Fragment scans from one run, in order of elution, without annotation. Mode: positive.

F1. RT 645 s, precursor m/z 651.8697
107.9686 | 101 / 135.0549 | 105 / 158.9635 | 338 / 174.9359 | 119 / 224.0515 | 107 / 226.9523 | 1000 / 242.9253 | 103 / 243.9433 | 264 / 265.9503 | 119 / 276.9349 | 103 / 311.9464 | 105 / 362.9469 | 191 / 363.9241 | 123 / 372.9737 | 109 / 394.8867 | 123 / 404.9116 | 129 / 462.8573 | 129 / 469.9228 | 105

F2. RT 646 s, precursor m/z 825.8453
158.9788 | 266 / 226.9733 | 1000 / 402.9532 | 204 / 407.1510 | 160 / 420.9098 | 198 / 423.9752 | 160 / 430.9567 | 480 / 469.9608 | 335 / 488.9157 | 511 / 515.9390 | 185 / 556.8998 | 216 / 566.9350 | 169 / 598.1828 | 163 / 608.9346 | 163 / 624.8995 | 172 / 689.0876 | 160 / 760.9119 | 157 / 823.8502 | 160

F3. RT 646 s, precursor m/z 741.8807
158.9829 | 119 / 200.9710 | 310 / 226.9720 | 1000 / 265.9879 | 295 / 266.9832 | 106 / 308.8792 | 110 / 336.9599 | 227 / 354.9212 | 115 / 362.9605 | 363 / 375.9718 | 113 / 378.9359 | 176 / 404.9516 | 225 / 430.9497 | 102 / 447.9444 | 170 / 470.0530 | 113 / 472.9469 | 372 / 709.8999 | 127 / 739.6498 | 123

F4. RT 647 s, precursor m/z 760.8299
150.1446 | 142 / 200.9656 | 145 / 218.9362 | 201 / 226.9735 | 1000 / 227.9775 | 162 / 336.9593 | 279 / 353.1350 | 162 / 420.9340 | 243 / 430.9556 | 492 / 472.9443 | 204 / 488.9181 | 170 / 494.5959 | 461 / 498.9461 | 277 / 556.9155 | 240 / 566.9330 | 207 / 608.9386 | 201 / 624.9091 | 156 / 702.9386 | 179

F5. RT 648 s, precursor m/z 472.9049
129.9990 | 179 / 132.9776 | 150 / 135.0149 | 292 / 154.9849 | 146 / 157.1006 | 179 / 158.9783 | 326 / 159.9800 | 179 / 174.9504 | 133 / 176.9568 | 236 / 197.9958 | 156 / 200.9715 | 1000 / 235.1910 | 156 / 245.9639 | 130 / 265.9930 | 239 / 281.2096 | 193 / 401.2966 | 153 / 432.2188 | 163 / 471.3738 | 179

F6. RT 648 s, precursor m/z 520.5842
130.0039 | 393 / 158.9799 | 407 / 200.9711 | 336 / 216.9281 | 414 / 226.9747 | 1000 / 230.9494 | 436 / 248.9632 | 336 / 250.9045 | 322 / 265.9856 | 536 / 269.3296 | 493 / 270.0224 | 322 / 271.0003 | 336 / 289.2089 | 393 / 300.9485 | 336 / 316.2468 | 357 / 392.2462 | 314 / 443.3704 | 407 / 458.2785 | 443

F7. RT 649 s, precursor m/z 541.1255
90.9847 | 157 / 135.0037 | 150 / 158.9654 | 229 / 174.9339 | 111 / 199.9659 | 115 / 200.9510 | 1000 / 202.9857 | 109 / 226.9494 | 366 / 230.9216 | 135 / 263.1314 | 107 / 265.9572 | 131 / 266.9810 | 122 / 271.2837 | 148 / 281.0930 | 115 / 298.9176 | 122 / 341.0374 | 111 / 539.2489 | 102 / 541.1184 | 569

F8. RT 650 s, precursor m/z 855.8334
158.9625 | 215 / 226.9525 | 1000 / 227.9613 | 185 / 242.9226 | 188 / 294.9380 | 188 / 311.9353 | 232 / 362.9378 | 242 / 364.9226 | 198 / 378.8909 | 248 / 378.9258 | 205 / 430.9147 | 480 / 446.9020 | 195 / 448.8930 | 188 / 471.2129 | 195 / 514.9476 | 221 / 515.8941 | 269 / 645.1316 | 205 / 676.8419 | 185

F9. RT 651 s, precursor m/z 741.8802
158.9704 | 283 / 174.9475 | 162 / 200.9543 | 344 / 226.9520 | 669 / 239.9699 | 157 / 265.9626 | 642 / 266.9548 | 160 / 336.9272 | 1000 / 362.9257 | 342 / 401.9391 | 294 / 404.9158 | 300 / 417.2179 | 154 / 431.9307 | 325 / 446.8828 | 193 / 472.9028 | 406 / 515.9608 | 160 / 542.9304 | 193 / 635.9008 | 185

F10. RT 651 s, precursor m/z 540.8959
128.9548 | 140 / 129.9926 | 270 / 130.9877 | 115 / 135.0032 | 332 / 146.9872 | 150 / 154.0529 | 101 / 158.9662 | 374 / 200.9514 | 1000 / 223.9711 | 128 / 226.9557 | 243 / 242.9169 | 103 / 249.1067 | 120 / 267.9660 | 179 / 298.9114 | 145 / 362.9188 | 133 / 420.8763 | 140 / 469.3538 | 101 / 515.2739 | 118

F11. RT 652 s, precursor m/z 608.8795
155.0694 | 152 / 158.9630 | 236 / 200.9502 | 578 / 226.9516 | 386 / 227.9703 | 150 / 265.9597 | 440 / 270.9868 | 138 / 271.1198 | 138 / 298.9073 | 142 / 305.1987 | 138 / 336.9270 | 1000 / 339.9283 | 138 / 401.9247 | 182 / 401.9527 | 142 / 404.9139 | 251 / 430.9118 | 152 / 573.2938 | 140 / 606.8943 | 167

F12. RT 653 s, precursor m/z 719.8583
158.9606 | 325 / 226.9518 | 1000 / 228.9600 | 216 / 242.9211 | 269 / 243.9397 | 275 / 244.9242 | 200 / 257.9372 | 164 / 294.9430 | 203 / 310.7273 | 180 / 311.9262 | 200 / 352.8920 | 187 / 362.9242 | 685 / 378.9014 | 259 / 379.9232 | 164 / 391.9805 | 184 / 405.1510 | 184 / 430.9130 | 174 / 583.8634 | 243

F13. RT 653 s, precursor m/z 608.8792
129.9894 | 191 / 135.0041 | 164 / 158.9649 | 212 / 200.9518 | 1000 / 226.9505 | 809 / 242.9250 | 133 / 265.9617 | 289 / 270.9737 | 171 / 270.9987 | 108 / 290.1674 | 102 / 333.3232 | 114 / 336.9331 | 133 / 337.9354 | 116 / 362.9276 | 135 / 369.3614 | 116 / 522.9769 | 100 / 606.4045 | 108 / 606.4781 | 108

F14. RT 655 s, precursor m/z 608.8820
134.9986 | 215 / 158.9634 | 89 / 160.8397 | 93 / 200.9516 | 1000 / 201.9645 | 96 / 209.0790 | 102 / 226.9494 | 224 / 227.9557 | 115 / 255.9406 | 91 / 255.9788 | 124 / 265.9631 | 228 / 266.9745 | 85 / 270.9832 | 94 / 317.2056 | 85 / 336.9327 | 85 / 392.8997 | 91 / 430.9052 | 102 / 576.8932 | 93

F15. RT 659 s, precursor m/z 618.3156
158.9625 | 104 / 226.9517 | 137 / 265.9664 | 120 / 315.0566 | 153 / 316.0584 | 130 / 317.0500 | 98 / 333.0679 | 242 / 334.0695 | 156 / 335.0642 | 135 / 336.0712 | 74 / 362.9210 | 99 / 521.2244 | 1000 / 522.2252 | 352 / 522.4431 | 83 / 523.2242 | 705 / 524.2247 | 140 / 580.2803 | 99 / 616.5701 | 98

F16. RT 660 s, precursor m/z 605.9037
107.9681 | 123 / 135.0057 | 123 / 158.9648 | 462 / 197.9742 | 134 / 200.9511 | 875 / 226.9501 | 919 / 228.9595 | 159 / 235.9502 | 145 / 237.1164 | 150 / 265.9639 | 1000 / 266.9683 | 251 / 276.1229 | 145 / 321.1010 | 150 / 336.9195 | 228 / 343.0794 | 125 / 434.8828 | 161 / 439.8648 | 131 / 603.3929 | 145

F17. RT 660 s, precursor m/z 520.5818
129.9867 | 153 / 157.0779 | 141 / 158.9636 | 447 / 162.9433 | 180 / 173.0800 | 147 / 201.9572 | 165 / 220.1001 | 171 / 226.9476 | 312 / 230.9301 | 199 / 235.1377 | 153 / 299.0613 | 202 / 313.1588 | 168 / 386.1791 | 150 / 446.9131 | 159 / 517.5552 | 168 / 518.3524 | 150 / 518.5835 | 150 / 520.5812 | 1000

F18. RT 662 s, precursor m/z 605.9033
73.0748 | 137 / 129.9851 | 269 / 158.9645 | 274 / 200.9540 | 1000 / 216.9268 | 139 / 226.9511 | 750 / 227.0013 | 160 / 236.9856 | 137 / 243.9415 | 134 / 265.9637 | 526 / 267.9771 | 144 / 316.1645 | 132 / 331.8574 | 156 / 333.9489 | 165 / 336.9288 | 241 / 362.9295 | 179 / 404.0750 | 137 / 564.9816 | 144

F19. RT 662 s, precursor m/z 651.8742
158.9622 | 316 / 200.9500 | 141 / 226.9521 | 1000 / 227.9528 | 180 / 242.9260 | 186 / 243.9426 | 154 / 265.9793 | 143 / 294.9347 | 146 / 310.9974 | 183 / 313.2589 | 146 / 315.0508 | 154 / 336.9279 | 154 / 393.0459 | 164 / 394.8841 | 156 / 430.9149 | 194 / 472.9044 | 220 / 491.3883 | 178 / 600.7972 | 159

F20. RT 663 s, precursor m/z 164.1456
105.0707 | 86 / 106.0668 | 140 / 107.0670 | 105 / 118.0626 | 113 / 119.0638 | 159 / 120.0787 | 203 / 121.0831 | 150 / 122.0857 | 145 / 131.0882 | 169 / 134.0971 | 1000 / 135.1046 | 846 / 135.1385 | 125 / 136.1096 | 145 / 137.1611 | 78 / 148.1165 | 78 / 149.1222 | 473 / 162.1351 | 145 / 164.1438 | 238

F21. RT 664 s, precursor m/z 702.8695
158.9647 | 113 / 162.9441 | 25 / 226.9520 | 1000 / 227.0162 | 23 / 227.9554 | 22 / 228.9517 | 26 / 254.1481 | 23 / 294.9393 | 144 / 362.9279 | 267 / 363.9283 | 39 / 364.9156 | 21 / 420.8843 | 23 / 430.9116 | 129 / 446.9152 | 21 / 488.8725 | 36 / 498.8964 | 31 / 602.5546 | 21 / 634.8245 | 22

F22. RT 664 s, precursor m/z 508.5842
158.9668 | 37 / 191.0731 | 35 / 226.9516 | 26 / 236.1377 | 24 / 237.9732 | 34 / 270.9761 | 32 / 286.3127 | 26 / 295.1521 | 29 / 299.0902 | 26 / 309.9916 | 34 / 357.1487 | 29 / 371.1617 | 26 / 435.3288 | 37 / 476.3035 | 37 / 489.3302 | 29 / 505.5620 | 26 / 506.5604 | 30 / 508.5828 | 1000

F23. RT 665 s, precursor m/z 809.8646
150.1285 | 472 / 158.9641 | 427 / 184.0753 | 222 / 200.9514 | 368 / 226.9526 | 1000 / 265.9639 | 596 / 266.9681 | 192 / 310.9805 | 199 / 336.9205 | 251 / 362.9342 | 244 / 378.9238 | 241 / 404.9133 | 362 / 469.9342 | 192 / 472.9034 | 218 / 537.9197 | 192 / 566.8892 | 251 / 665.8752 | 208 / 709.8231 | 222

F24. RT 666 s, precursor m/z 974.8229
135.0067 | 105 / 158.9626 | 146 / 226.9502 | 546 / 255.9738 | 96 / 362.9236 | 477 / 362.9690 | 164 / 430.9129 | 770 / 431.9213 | 134 / 469.9280 | 117 / 498.8988 | 585 / 566.8929 | 1000 / 595.8468 | 117 / 600.8365 | 112 / 634.8715 | 437 / 702.8466 | 403 / 703.8618 | 173 / 770.8558 | 196 / 906.8681 | 102

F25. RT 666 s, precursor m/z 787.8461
90.9728 | 215 / 122.0935 | 165 / 226.9504 | 1000 / 256.9682 | 165 / 265.9642 | 194 / 361.9612 | 179 / 362.9291 | 265 / 430.9086 | 429 / 447.9030 | 291 / 447.9937 | 159 / 498.9005 | 241 / 514.8797 | 165 / 515.8856 | 409 / 530.8447 | 159 / 634.8745 | 168 / 702.8730 | 241 / 717.5267 | 165 / 725.7276 | 162

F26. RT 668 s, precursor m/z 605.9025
129.9829 | 365 / 153.0633 | 202 / 158.9634 | 452 / 200.9509 | 1000 / 226.9531 | 699 / 227.9549 | 176 / 243.9446 | 231 / 265.9612 | 728 / 268.9390 | 292 / 293.1644 | 173 / 298.9204 | 179 / 302.2189 | 163 / 336.9156 | 183 / 336.9391 | 192 / 375.9307 | 183 / 401.2021 | 183 / 603.4084 | 401 / 603.4439 | 196

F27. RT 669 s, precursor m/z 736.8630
158.9634 | 251 / 226.9527 | 1000 / 294.9411 | 368 / 362.9276 | 419 / 364.9349 | 162 / 430.9128 | 638 / 460.9414 | 189 / 472.9177 | 156 / 473.9310 | 153 / 498.9013 | 335 / 508.5605 | 144 / 515.8932 | 165 / 566.8973 | 296 / 567.8902 | 347 / 599.8419 | 156 / 608.9127 | 159 / 634.8729 | 383 / 702.8716 | 302

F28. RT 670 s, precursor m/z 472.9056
129.9891 | 155 / 132.9877 | 163 / 134.9999 | 171 / 158.9650 | 184 / 200.9529 | 1000 / 201.9669 | 155 / 202.9626 | 179 / 226.9531 | 221 / 235.1318 | 113 / 243.9375 | 200 / 270.9832 | 121 / 310.9373 | 132 / 336.9145 | 121 / 336.9276 | 105 / 363.2852 | 108 / 405.2986 | 95 / 416.9805 | 147 / 471.3244 | 95

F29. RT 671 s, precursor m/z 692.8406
90.9769 | 184 / 129.9869 | 155 / 158.9659 | 385 / 197.9781 | 157 / 216.9269 | 213 / 226.9496 | 1000 / 251.1264 | 143 / 265.9730 | 227 / 276.9405 | 152 / 294.9425 | 283 / 336.9216 | 236 / 362.9263 | 248 / 391.9562 | 204 / 467.2072 | 146 / 495.5688 | 160 / 502.8878 | 146 / 554.8694 | 140 / 690.3798 | 143

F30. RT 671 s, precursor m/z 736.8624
158.9655 | 381 / 226.9505 | 1000 / 294.9388 | 165 / 295.9548 | 121 / 362.9275 | 302 / 363.9291 | 202 / 401.9397 | 151 / 430.9065 | 645 / 469.9239 | 211 / 472.9023 | 125 / 498.8994 | 230 / 500.8989 | 128 / 500.9435 | 132 / 531.9473 | 125 / 566.8799 | 520 / 634.8734 | 253 / 702.8615 | 207 / 734.2578 | 123

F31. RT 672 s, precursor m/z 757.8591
158.9613 | 337 / 226.9536 | 1000 / 227.9547 | 467 / 228.9534 | 196 / 265.9605 | 150 / 294.9313 | 153 / 335.2143 | 144 / 336.9276 | 147 / 362.9175 | 421 / 420.8842 | 208 / 421.8909 | 144 / 430.9049 | 323 / 486.9097 | 158 / 540.8916 | 138 / 556.8640 | 257 / 608.8801 | 257 / 624.8203 | 150 / 692.8076 | 239

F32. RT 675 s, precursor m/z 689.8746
158.9633 | 397 / 197.9758 | 129 / 200.9467 | 275 / 216.9221 | 222 / 226.9514 | 1000 / 227.9646 | 117 / 265.9676 | 257 / 294.9422 | 137 / 310.9276 | 149 / 336.9301 | 250 / 353.0643 | 120 / 362.9228 | 177 / 364.9340 | 131 / 402.9472 | 133 / 404.9086 | 153 / 421.2392 | 117 / 430.9175 | 151 / 686.4470 | 120

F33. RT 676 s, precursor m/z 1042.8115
90.9791 | 164 / 158.9658 | 297 / 226.9522 | 1000 / 249.1537 | 133 / 265.9707 | 151 / 270.9662 | 130 / 362.9291 | 212 / 430.9130 | 678 / 498.8929 | 310 / 500.8967 | 169 / 566.8865 | 576 / 567.8937 | 138 / 634.8824 | 663 / 635.8871 | 133 / 702.8702 | 407 / 703.8675 | 171 / 770.8508 | 404 / 794.8073 | 156

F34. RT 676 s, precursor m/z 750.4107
168.1161 | 85 / 179.0646 | 107 / 226.9568 | 192 / 242.9323 | 72 / 251.1651 | 93 / 265.9591 | 75 / 270.9859 | 148 / 310.9173 | 84 / 336.9341 | 84 / 362.9195 | 84 / 366.8990 | 74 / 411.1747 | 81 / 709.3788 | 1000 / 710.3877 | 755 / 711.3800 | 590 / 712.3743 | 343 / 713.3842 | 102 / 726.2747 | 84

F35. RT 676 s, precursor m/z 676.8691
158.9649 | 285 / 226.9508 | 712 / 240.1085 | 176 / 265.9605 | 401 / 270.9771 | 182 / 294.9265 | 153 / 336.9267 | 1000 / 362.9290 | 265 / 401.9410 | 184 / 402.9435 | 176 / 403.9309 | 161 / 404.9198 | 470 / 405.9045 | 205 / 430.9081 | 173 / 447.9507 | 156 / 472.8950 | 401 / 538.9125 | 153 / 625.3604 | 173

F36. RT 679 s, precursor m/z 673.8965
106.9468 | 204 / 158.9645 | 451 / 200.9520 | 1000 / 226.9505 | 753 / 227.9460 | 228 / 242.9182 | 179 / 265.9597 | 386 / 294.9324 | 148 / 332.1857 | 145 / 336.9279 | 543 / 394.8798 | 167 / 401.9359 | 290 / 409.2057 | 173 / 447.8895 | 179 / 515.9037 | 194 / 539.4366 | 161 / 540.3245 | 167 / 604.4436 | 164

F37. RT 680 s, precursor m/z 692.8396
107.9687 | 164 / 135.0019 | 158 / 158.9666 | 473 / 200.9480 | 262 / 207.9384 | 167 / 211.9785 | 164 / 216.9210 | 410 / 226.9502 | 1000 / 270.9948 | 180 / 294.9409 | 338 / 311.2969 | 173 / 336.9193 | 274 / 356.1080 | 192 / 362.9254 | 322 / 404.9120 | 322 / 430.9078 | 167 / 492.0375 | 180 / 655.4509 | 192

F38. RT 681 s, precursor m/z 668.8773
158.9641 | 544 / 226.9539 | 1000 / 362.9301 | 326 / 364.9357 | 88 / 365.9286 | 88 / 366.1457 | 93 / 393.3035 | 103 / 394.8812 | 100 / 430.9168 | 479 / 431.9308 | 168 / 437.1882 | 90 / 453.2199 | 98 / 468.8938 | 100 / 498.8994 | 291 / 499.8983 | 100 / 566.8859 | 263 / 634.8799 | 96 / 647.4265 | 105

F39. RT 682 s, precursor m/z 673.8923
200.9562 | 1000 / 218.9223 | 142 / 226.9529 | 826 / 227.9715 | 180 / 228.9641 | 159 / 265.9638 | 614 / 266.9623 | 162 / 294.9371 | 168 / 295.1051 | 159 / 336.9298 | 271 / 362.9237 | 245 / 401.9285 | 145 / 404.9189 | 688 / 442.8866 | 159 / 446.9165 | 159 / 592.8595 | 153 / 614.3033 | 171 / 671.5175 | 189

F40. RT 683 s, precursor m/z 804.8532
226.9526 | 680 / 227.9585 | 173 / 235.1049 | 161 / 265.9704 | 193 / 294.9441 | 334 / 295.9455 | 159 / 362.9246 | 456 / 364.9874 | 156 / 380.9327 | 181 / 430.9095 | 1000 / 498.8948 | 159 / 566.8875 | 195 / 634.8870 | 167 / 641.1649 | 164 / 669.1908 | 159 / 702.8445 | 221 / 767.0501 | 161 / 801.5098 | 187

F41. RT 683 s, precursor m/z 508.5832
158.9635 | 73 / 168.9633 | 39 / 200.9467 | 34 / 212.0997 | 30 / 218.9213 | 34 / 226.9556 | 109 / 232.9312 | 48 / 243.9443 | 36 / 244.9462 | 36 / 256.2939 | 55 / 257.2985 | 35 / 271.3297 | 35 / 335.1789 | 35 / 371.1651 | 29 / 397.2466 | 35 / 481.3239 | 38 / 505.2571 | 35 / 508.5807 | 1000

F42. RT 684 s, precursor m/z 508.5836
107.9683 | 58 / 158.9675 | 55 / 186.1258 | 35 / 230.9426 | 47 / 233.1101 | 37 / 263.1151 | 42 / 268.9644 | 36 / 311.9280 | 37 / 321.1622 | 39 / 371.1625 | 46 / 375.0896 | 34 / 375.3672 | 43 / 383.1884 | 44 / 401.0353 | 38 / 503.1696 | 40 / 505.2744 | 52 / 505.9087 | 38 / 508.5791 | 1000

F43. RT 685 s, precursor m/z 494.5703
158.9650 | 333 / 200.9492 | 78 / 211.0919 | 94 / 226.9557 | 123 / 231.0636 | 69 / 235.1229 | 67 / 242.2776 | 98 / 265.1592 | 105 / 269.2321 | 67 / 270.3174 | 123 / 289.1002 | 63 / 357.1516 | 62 / 392.8239 | 91 / 393.2816 | 78 / 419.2680 | 62 / 490.3641 | 69 / 492.5303 | 62 / 494.5663 | 1000

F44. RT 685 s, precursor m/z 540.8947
129.9904 | 120 / 134.9991 | 104 / 158.9618 | 242 / 200.9506 | 1000 / 221.9705 | 129 / 226.9552 | 131 / 243.1023 | 138 / 265.9636 | 358 / 270.9764 | 444 / 271.1065 | 104 / 278.9847 | 116 / 327.1351 | 180 / 336.9297 | 138 / 401.9365 | 138 / 426.3063 | 107 / 440.2914 | 107 / 473.4140 | 133 / 539.2979 | 111

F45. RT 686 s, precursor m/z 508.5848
158.9646 | 74 / 171.0963 | 42 / 174.9587 | 43 / 209.1390 | 54 / 217.1198 | 36 / 226.9556 | 142 / 275.1685 | 37 / 289.1646 | 47 / 307.2254 | 39 / 321.0802 | 57 / 325.1117 | 41 / 337.9167 | 34 / 372.1699 | 43 / 443.2236 | 41 / 451.2707 | 43 / 474.7790 | 65 / 505.2744 | 47 / 508.5800 | 1000

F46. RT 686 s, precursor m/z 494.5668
129.9870 | 124 / 158.9629 | 149 / 175.0286 | 93 / 223.0956 | 81 / 226.9496 | 143 / 236.1555 | 81 / 271.3097 | 109 / 291.9122 | 84 / 301.2169 | 93 / 307.2254 | 104 / 323.1661 | 97 / 349.1483 | 86 / 357.1403 | 72 / 419.3169 | 61 / 463.2800 | 68 / 476.3067 | 66 / 492.3978 | 72 / 494.5667 | 1000

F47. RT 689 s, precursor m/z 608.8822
135.0113 | 201 / 150.1239 | 162 / 158.9685 | 404 / 184.1851 | 198 / 200.9535 | 310 / 226.9501 | 566 / 227.9624 | 162 / 242.9247 | 221 / 265.9661 | 215 / 268.9365 | 201 / 270.9836 | 336 / 304.9743 | 168 / 336.9268 | 1000 / 362.9314 | 156 / 381.3228 | 168 / 404.9202 | 307 / 472.9048 | 221 / 607.3484 | 265

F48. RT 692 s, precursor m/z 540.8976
90.9750 | 113 / 107.9681 | 103 / 129.9852 | 223 / 132.9970 | 136 / 135.0011 | 99 / 158.9676 | 278 / 162.9434 | 124 / 197.9780 | 140 / 200.9522 | 1000 / 202.9569 | 94 / 226.9496 | 168 / 235.1348 | 108 / 242.9251 | 163 / 265.9534 | 131 / 270.9783 | 103 / 335.2326 | 106 / 358.0806 | 101 / 538.6193 | 99

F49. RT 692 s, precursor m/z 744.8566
158.9631 | 276 / 226.9510 | 904 / 265.9625 | 321 / 336.9288 | 240 / 362.9204 | 529 / 381.3163 | 224 / 394.2960 | 228 / 401.9322 | 346 / 404.9224 | 272 / 406.9467 | 192 / 430.9254 | 529 / 469.9148 | 260 / 472.9003 | 1000 / 498.9059 | 256 / 537.9083 | 231 / 566.8871 | 314 / 608.8715 | 263 / 702.8629 | 199

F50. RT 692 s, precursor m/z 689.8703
129.9868 | 140 / 158.9593 | 171 / 226.9513 | 1000 / 265.9589 | 206 / 270.9816 | 155 / 277.1789 | 135 / 283.0242 | 135 / 294.9342 | 221 / 336.9145 | 132 / 362.9232 | 315 / 365.1385 | 130 / 402.9420 | 132 / 420.8799 | 288 / 430.9128 | 280 / 432.9261 | 135 / 472.9065 | 165 / 488.8793 | 137 / 621.3381 | 155

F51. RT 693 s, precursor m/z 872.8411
226.9524 | 1000 / 294.9215 | 147 / 311.9236 | 134 / 362.9250 | 186 / 363.9192 | 113 / 375.2542 | 145 / 401.9393 | 134 / 422.8809 | 118 / 430.9063 | 451 / 446.8917 | 107 / 498.8954 | 175 / 499.9235 | 113 / 537.3030 | 134 / 566.8878 | 138 / 600.0234 | 109 / 634.8578 | 109 / 667.8398 | 172 / 702.8703 | 181

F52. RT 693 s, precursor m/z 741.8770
129.9912 | 151 / 138.9770 | 157 / 158.9647 | 157 / 200.9570 | 218 / 218.9175 | 228 / 226.9495 | 1000 / 265.9619 | 516 / 294.9352 | 189 / 326.1378 | 157 / 336.9314 | 567 / 362.9250 | 468 / 401.9324 | 356 / 404.9140 | 772 / 424.8681 | 183 / 430.9076 | 189 / 469.9277 | 179 / 634.8761 | 240 / 645.1747 | 154

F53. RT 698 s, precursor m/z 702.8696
158.9651 | 100 / 159.9704 | 21 / 226.8433 | 20 / 226.9538 | 1000 / 227.9559 | 80 / 228.9644 | 17 / 265.9718 | 16 / 294.9412 | 106 / 362.9275 | 224 / 363.9322 | 36 / 407.2873 | 19 / 430.9159 | 66 / 431.0738 | 17 / 431.9173 | 34 / 498.9123 | 31 / 542.8721 | 18 / 634.8740 | 31 / 640.8509 | 16

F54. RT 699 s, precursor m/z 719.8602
158.9668 | 295 / 200.9521 | 229 / 226.9542 | 1000 / 242.9226 | 490 / 243.9425 | 263 / 265.9588 | 329 / 294.9398 | 289 / 310.9287 | 272 / 336.9298 | 275 / 362.9260 | 334 / 393.2881 | 164 / 401.9485 | 159 / 430.9073 | 153 / 471.2286 | 153 / 524.9112 | 159 / 532.8932 | 207 / 566.3328 | 167 / 608.8754 | 161

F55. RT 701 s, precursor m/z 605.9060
90.9719 | 100 / 106.9487 | 112 / 129.9856 | 100 / 158.9648 | 333 / 197.9745 | 102 / 200.9521 | 1000 / 201.9540 | 125 / 226.9494 | 364 / 235.1342 | 104 / 243.9369 | 112 / 249.0799 | 125 / 265.9593 | 301 / 268.9398 | 120 / 294.9450 | 173 / 295.9474 | 145 / 309.1668 | 104 / 336.9313 | 215 / 391.0259 | 98

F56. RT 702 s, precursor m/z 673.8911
90.9748 | 185 / 98.8805 | 172 / 129.9833 | 138 / 158.9670 | 141 / 200.9511 | 399 / 207.9570 | 151 / 226.9517 | 1000 / 243.9365 | 144 / 265.9626 | 692 / 294.9425 | 146 / 336.9207 | 259 / 336.9263 | 399 / 404.9149 | 368 / 471.3145 | 162 / 515.2660 | 154 / 522.5784 | 138 / 592.8492 | 165 / 671.4577 | 138

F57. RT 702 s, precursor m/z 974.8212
158.9610 | 257 / 226.9508 | 674 / 362.9274 | 568 / 430.9140 | 1000 / 431.9047 | 132 / 431.9321 | 162 / 498.8990 | 461 / 514.8912 | 92 / 566.8860 | 771 / 567.8650 | 132 / 634.8760 | 372 / 635.8821 | 154 / 700.8390 | 87 / 702.8580 | 293 / 704.8579 | 106 / 770.8474 | 241 / 838.8406 | 154 / 905.7353 | 100

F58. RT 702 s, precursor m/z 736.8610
158.9647 | 89 / 200.9539 | 72 / 226.9489 | 1000 / 301.1398 | 87 / 333.2345 | 72 / 362.9230 | 191 / 363.9338 | 106 / 430.9107 | 343 / 467.1072 | 74 / 467.2362 | 72 / 474.9460 | 74 / 498.8928 | 108 / 498.9130 | 138 / 522.5939 | 151 / 556.8618 | 81 / 567.8726 | 81 / 634.8708 | 94 / 702.8669 | 120

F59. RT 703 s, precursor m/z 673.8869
150.1275 | 121 / 158.9690 | 225 / 197.9804 | 152 / 200.9530 | 1000 / 226.9492 | 612 / 265.9621 | 757 / 298.8992 | 163 / 303.1601 | 137 / 312.3032 | 145 / 330.2441 | 129 / 336.9279 | 385 / 370.9640 | 173 / 379.9101 | 127 / 404.9011 | 165 / 430.9151 | 137 / 465.2295 | 129 / 557.5242 | 124 / 578.9041 | 132

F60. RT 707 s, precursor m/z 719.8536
174.9371 | 99 / 176.0655 | 95 / 200.9535 | 185 / 216.9212 | 104 / 226.9549 | 1000 / 233.0016 | 106 / 242.9331 | 274 / 243.9409 | 210 / 244.9717 | 97 / 260.9319 | 99 / 310.3144 | 95 / 336.9297 | 114 / 362.9361 | 102 / 378.9020 | 118 / 379.9031 | 159 / 404.9186 | 222 / 430.9185 | 97 / 493.1197 | 106

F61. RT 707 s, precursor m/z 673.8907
129.9852 | 131 / 200.9544 | 805 / 226.9514 | 1000 / 233.9290 | 131 / 263.1741 | 151 / 265.9623 | 333 / 266.9666 | 200 / 300.8899 | 131 / 311.9256 | 131 / 333.9420 | 146 / 336.9297 | 578 / 362.9471 | 178 / 365.2354 | 156 / 404.9130 | 143 / 404.9600 | 141 / 469.9277 | 264 / 671.3641 | 148 / 671.6146 | 136

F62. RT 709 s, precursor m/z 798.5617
121.0859 | 107 / 133.0750 | 94 / 134.0888 | 102 / 136.1119 | 1000 / 137.1136 | 219 / 158.9654 | 94 / 184.0728 | 90 / 226.9527 | 445 / 319.1427 | 94 / 362.9215 | 130 / 420.8856 | 152 / 430.9087 | 89 / 488.8730 | 90 / 570.8699 | 92 / 624.7660 | 92 / 685.4307 | 241 / 685.5005 | 90 / 686.4269 | 122

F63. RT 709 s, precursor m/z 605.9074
129.9860 | 144 / 132.9877 | 102 / 158.9628 | 184 / 197.9731 | 136 / 200.9532 | 1000 / 216.9218 | 136 / 226.9543 | 262 / 227.9639 | 142 / 242.9252 | 134 / 244.9300 | 108 / 265.9579 | 315 / 310.9232 | 110 / 321.7684 | 131 / 329.2330 | 115 / 336.9239 | 215 / 439.1432 | 108 / 603.5097 | 123 / 604.3808 | 118

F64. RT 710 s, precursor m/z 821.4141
158.9677 | 113 / 161.1127 | 88 / 226.9537 | 160 / 362.9357 | 56 / 420.8882 | 61 / 430.9143 | 54 / 434.8894 | 55 / 435.8860 | 61 / 469.9364 | 60 / 491.8921 | 63 / 548.8222 | 62 / 600.8957 | 62 / 606.9161 | 65 / 668.7551 | 61 / 685.4373 | 1000 / 685.5276 | 67 / 686.4435 | 316 / 687.4417 | 162

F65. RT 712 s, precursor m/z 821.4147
135.0039 | 154 / 157.0935 | 121 / 158.1054 | 123 / 158.9640 | 295 / 226.9533 | 330 / 227.9737 | 123 / 294.9399 | 136 / 430.9119 | 139 / 498.8984 | 131 / 507.0799 | 131 / 537.9185 | 136 / 540.8901 | 131 / 542.4571 | 123 / 598.8546 | 123 / 673.8741 | 166 / 685.4355 | 1000 / 686.4457 | 526 / 760.5259 | 128

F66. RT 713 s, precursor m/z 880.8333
216.1828 | 167 / 217.1036 | 1000 / 218.1057 | 198 / 218.1537 | 157 / 226.9512 | 290 / 336.9279 | 188 / 362.9269 | 161 / 378.9314 | 225 / 383.0607 | 161 / 404.9106 | 256 / 469.9442 | 275 / 472.8999 | 296 / 540.8921 | 321 / 566.8797 | 636 / 608.8854 | 454 / 673.8912 | 179 / 676.8612 | 213 / 776.3497 | 161

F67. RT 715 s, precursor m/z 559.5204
129.9806 | 83 / 140.9603 | 59 / 158.9666 | 122 / 216.9268 | 119 / 217.1028 | 56 / 218.9234 | 89 / 226.9525 | 251 / 227.9528 | 66 / 235.0869 | 78 / 298.9071 | 59 / 336.9196 | 70 / 365.2504 | 58 / 366.8877 | 65 / 389.1614 | 63 / 427.8868 | 61 / 526.0634 | 69 / 557.3567 | 81 / 559.5179 | 1000

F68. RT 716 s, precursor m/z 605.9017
128.9638 | 184 / 129.9865 | 312 / 158.9645 | 339 / 175.9545 | 184 / 193.0811 | 188 / 200.9545 | 526 / 216.9151 | 178 / 226.9520 | 1000 / 233.9075 | 171 / 265.9616 | 592 / 271.8913 | 171 / 336.9297 | 691 / 340.3438 | 188 / 352.9077 | 194 / 379.9047 | 197 / 420.8885 | 332 / 469.3063 | 191 / 605.8960 | 250

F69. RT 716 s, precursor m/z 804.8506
136.1111 | 99 / 158.9604 | 207 / 226.9505 | 1000 / 228.9506 | 122 / 242.9284 | 105 / 362.9211 | 363 / 406.9229 | 118 / 420.8869 | 110 / 430.9133 | 432 / 437.2020 | 112 / 447.9155 | 99 / 498.9079 | 112 / 530.8673 | 110 / 533.2522 | 116 / 566.8895 | 316 / 634.8821 | 240 / 702.8501 | 336 / 770.8557 | 167

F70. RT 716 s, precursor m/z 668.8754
134.9989 | 142 / 158.9626 | 258 / 218.0207 | 110 / 226.9524 | 1000 / 242.9501 | 131 / 244.9270 | 144 / 265.9637 | 115 / 294.9416 | 204 / 295.1511 | 110 / 362.9236 | 665 / 428.7872 | 123 / 430.9135 | 444 / 431.9101 | 117 / 499.9164 | 125 / 535.3315 | 135 / 566.8827 | 385 / 604.0972 | 125 / 634.8785 | 229

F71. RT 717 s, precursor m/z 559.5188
135.0035 | 50 / 158.9661 | 69 / 163.9380 | 50 / 196.0060 | 53 / 200.9489 | 49 / 216.9216 | 48 / 218.9209 | 54 / 226.9506 | 91 / 230.9212 | 59 / 265.9601 | 58 / 279.1540 | 57 / 294.9494 | 48 / 298.9171 | 50 / 349.9814 | 45 / 406.9165 | 46 / 425.2071 | 53 / 557.3564 | 76 / 559.5161 | 1000

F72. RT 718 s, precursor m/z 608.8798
90.9775 | 137 / 140.9677 | 199 / 200.9528 | 329 / 200.9785 | 152 / 226.9537 | 339 / 237.1273 | 152 / 242.9175 | 133 / 265.9601 | 287 / 266.9623 | 130 / 268.9382 | 140 / 270.9797 | 225 / 335.9787 | 152 / 336.9262 | 1000 / 337.9389 | 213 / 404.9126 | 180 / 406.9602 | 140 / 430.9146 | 268 / 602.8593 | 142

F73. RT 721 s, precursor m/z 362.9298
90.9788 | 43 / 150.1259 | 123 / 158.9653 | 1000 / 159.9602 | 62 / 169.0852 | 87 / 190.9880 | 132 / 226.9528 | 401 / 230.0597 | 105 / 230.0864 | 93 / 232.0459 | 123 / 241.0408 | 143

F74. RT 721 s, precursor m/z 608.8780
135.0040 | 155 / 174.9422 | 188 / 200.9526 | 629 / 226.9539 | 615 / 228.9695 | 158 / 243.9570 | 172 / 251.0957 | 172 / 265.9664 | 440 / 270.9839 | 379 / 276.9514 | 144 / 310.9033 | 150 / 336.9291 | 1000 / 404.9165 | 280 / 472.9030 | 183 / 498.9001 | 166 / 516.8878 | 152 / 605.3375 | 147 / 606.4135 | 188

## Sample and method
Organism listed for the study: Scleractinia
Instrument: maXis
Preparation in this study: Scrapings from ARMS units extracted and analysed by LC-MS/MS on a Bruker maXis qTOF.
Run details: method: maXis qTOF LC-MS; setting: coral reef with pH gradient, Papua New Guinea; material: ARMS unit scrapings
Project: Papua New Guinea pH gradient ARMS
